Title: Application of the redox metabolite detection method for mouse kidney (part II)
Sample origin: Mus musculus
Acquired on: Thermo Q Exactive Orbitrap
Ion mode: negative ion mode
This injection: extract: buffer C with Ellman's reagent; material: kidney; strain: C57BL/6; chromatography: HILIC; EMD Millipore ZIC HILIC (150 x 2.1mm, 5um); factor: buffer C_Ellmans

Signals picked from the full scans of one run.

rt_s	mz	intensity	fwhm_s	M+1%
475	303.058	1.6e5	8	-
475	357.057	1.5e5	15	-
475	144.111	1.2e5	10	-
475	272.054	1.1e5	9	-
475	99.045	1.1e5	10	-
475	145.051	1.1e5	59	-
475	321.044	1.0e5	11	-
475	116.983	9.9e4	25	-
475	239.060	8.9e4	9	-
475	351.074	8.5e4	15	-
475	110.991	7.6e4	6	-
476	333.069	2.3e5	9	7
477	329.073	4.3e5	12	12
477	73.029	4.0e5	44	-
477	299.062	3.6e5	7	-
477	336.062	3.0e5	12	-
477	255.032	1.9e5	3	-
477	369.014	1.7e5	14	-
477	377.013	1.1e5	32	-
477	249.025	1.0e5	4	-
477	301.104	9.6e4	15	-
477	317.032	7.6e4	4	-
477	380.065	7.5e4	7	-
477	492.161	6.9e4	7	-
477	344.036	6.9e4	4	-
477	254.015	6.8e4	4	-
477	365.084	6.6e4	12	-
478	334.047	8.9e5	15	-
478	363.038	4.6e5	23	-
478	296.135	9.0e4	11	-
478	201.052	3.6e5	16	-
478	343.052	2.9e5	15	-
478	197.808	2.6e5	25	-
478	160.098	2.2e5	15	-
478	228.009	2.2e5	26	-
478	92.928	2.0e5	25	-
478	341.019	1.8e5	11	-
478	220.119	1.3e5	15	-
478	116.035	1.2e5	24	-
478	244.023	1.0e5	6	-
478	199.000	9.0e4	16	-
478	419.091	8.1e4	12	-
478	153.992	7.5e4	12	-
478	364.057	7.4e4	4	-
478	384.050	7.2e4	4	-
478	312.993	6.7e4	4	-
478	254.033	6.6e4	9	-
479	481.023	2.6e5	11	27
480	254.698	5.8e5	9	-
480	403.556	3.7e5	15	31
480	357.068	3.1e5	16	-
480	485.019	2.7e5	13	-
480	808.123	2.3e5	15	-
480	195.811	2.1e5	22	-
480	158.119	2.0e5	16	-
480	197.977	1.5e5	9	-
480	372.911	9.8e4	4	-
480	325.041	9.3e4	4	-
480	107.991	9.0e4	7	-
480	226.985	7.8e4	4	-
480	149.046	7.7e4	7	-
480	524.987	7.4e4	12	-
480	359.100	6.7e4	4	-
481	478.096	4.8e5	12	23
481	210.983	4.1e5	28	-
481	182.010	1.9e5	21	-
481	94.925	1.7e5	21	-
481	74.962	1.5e5	22	-
481	310.067	1.5e5	12	-
481	114.476	1.0e5	9	-
481	329.063	8.8e4	14	-
481	226.938	8.6e4	7	-
481	344.056	7.5e4	4	-
481	224.940	6.6e4	4	-
481	245.007	6.6e4	21	-
482	503.005	1.3e5	16	-
482	173.093	4.5e5	16	-
482	75.009	4.3e5	22	-
482	135.035	3.7e5	9	-
482	229.997	2.7e5	28	-
482	192.989	2.4e5	13	-
482	245.114	2.0e5	14	-
482	133.014	1.8e5	47	-
482	215.033	1.6e5	16	-
482	353.054	1.6e5	10	-
482	229.000	1.3e5	25	-
482	316.966	1.3e5	4	-
482	272.975	1.2e5	7	-
482	117.997	1.2e5	15	-
482	125.900	1.1e5	12	-
482	323.079	9.9e4	7	-
482	144.976	9.1e4	6	-
482	238.007	9.1e4	7	-
482	319.047	7.5e4	4	-
482	227.480	6.9e4	7	-
482	352.069	6.5e4	4	-
484	317.010	3.3e5	9	-
484	319.999	7.7e4	10	-
484	383.115	7.8e5	16	-
484	229.959	6.5e5	17	2
484	319.990	5.7e5	15	-
484	308.067	4.8e5	12	-
484	154.963	3.9e5	15	-
484	213.982	3.6e5	117	-
484	155.000	3.4e5	21	-
484	239.004	2.9e5	10	-
484	199.991	2.9e5	16	-
484	226.000	2.7e5	18	-
484	339.074	2.2e5	11	-
484	365.054	2.2e5	19	-
484	339.977	1.9e5	14	-
484	199.805	1.5e5	21	-
484	269.014	1.4e5	8	-
484	500.078	1.3e5	13	12
484	354.947	1.2e5	13	-
484	476.117	1.2e5	9	-
484	200.986	1.1e5	24	-
484	209.989	1.1e5	13	-
484	322.994	1.0e5	7	-
484	351.037	9.3e4	3	-
484	326.073	9.2e4	10	-
484	251.482	9.2e4	4	-
484	269.248	8.8e4	4	-
484	345.068	8.7e4	9	-
484	220.147	8.6e4	3	-
484	287.125	8.5e4	9	-
484	344.036	7.0e4	3	-
484	420.965	6.9e4	10	-
484	364.069	6.9e4	6	-
484	228.205	6.9e4	4	-
484	254.015	6.8e4	4	-
484	638.998	6.6e4	13	-
485	185.969	8.6e5	18	-
485	182.964	8.4e5	172	-
485	74.007	5.6e5	18	-
485	145.020	3.0e5	15	-
485	271.067	2.6e5	11	-
485	198.986	1.5e5	27	-
485	322.001	1.4e5	7	-
485	507.002	1.3e5	15	11
485	313.024	1.2e5	11	-
485	340.969	1.2e5	19	-
485	310.998	9.7e4	10	-
485	247.047	8.3e4	7	-
485	223.134	7.8e4	4	-
485	288.041	7.0e4	9	-
485	437.071	7.0e4	6	-
485	511.013	6.9e4	4	-
485	342.150	6.5e4	4	-
487	311.062	5.4e5	12	20
487	350.054	7.1e4	9	-
487	318.995	8.1e5	15	-
487	214.996	6.8e5	19	-
487	117.019	5.1e5	93	-
487	123.999	4.6e5	21	-
487	315.057	2.7e5	13	-
487	108.004	2.7e5	24	-
487	692.014	2.1e5	12	-
487	228.951	1.7e5	13	-
487	396.932	1.7e5	15	-
487	320.983	1.2e5	9	-
487	246.057	1.1e5	7	-
487	475.010	9.0e4	13	-
487	672.944	8.5e4	6	64
487	226.039	7.6e4	4	-
487	679.960	7.3e4	9	-
487	411.979	7.2e4	4	-
487	79.249	7.2e4	13	-
487	332.125	6.8e4	9	-
488	289.037	2.2e5	12	-
488	368.158	9.7e4	10	-
488	320.998	7.7e5	16	-
488	546.958	7.5e5	16	22
488	656.973	6.7e5	12	23
488	509.018	5.4e5	13	22
488	138.968	4.3e5	15	-
488	341.147	3.7e5	13	-
488	145.008	3.2e5	12	-
488	138.020	3.0e5	50	-
488	563.043	2.9e5	11	20
488	155.993	2.0e5	22	-
488	114.476	1.5e5	9	-
488	108.992	1.4e5	15	-
488	110.991	1.3e5	13	-
488	508.034	1.1e5	12	-
488	231.955	1.1e5	4	-
488	566.041	9.1e4	4	-
488	255.032	8.7e4	3	-
488	484.994	7.8e4	4	-
488	330.919	7.3e4	7	-
488	297.153	7.1e4	4	-
488	294.180	7.0e4	13	-
490	303.975	2.5e5	5	-
490	157.037	7.8e5	25	-
490	216.993	2.7e5	18	-
490	334.059	2.5e5	9	-
490	678.957	2.3e5	13	-
490	462.005	1.7e5	7	-
490	283.056	1.1e5	4	-
490	99.045	1.0e5	6	-
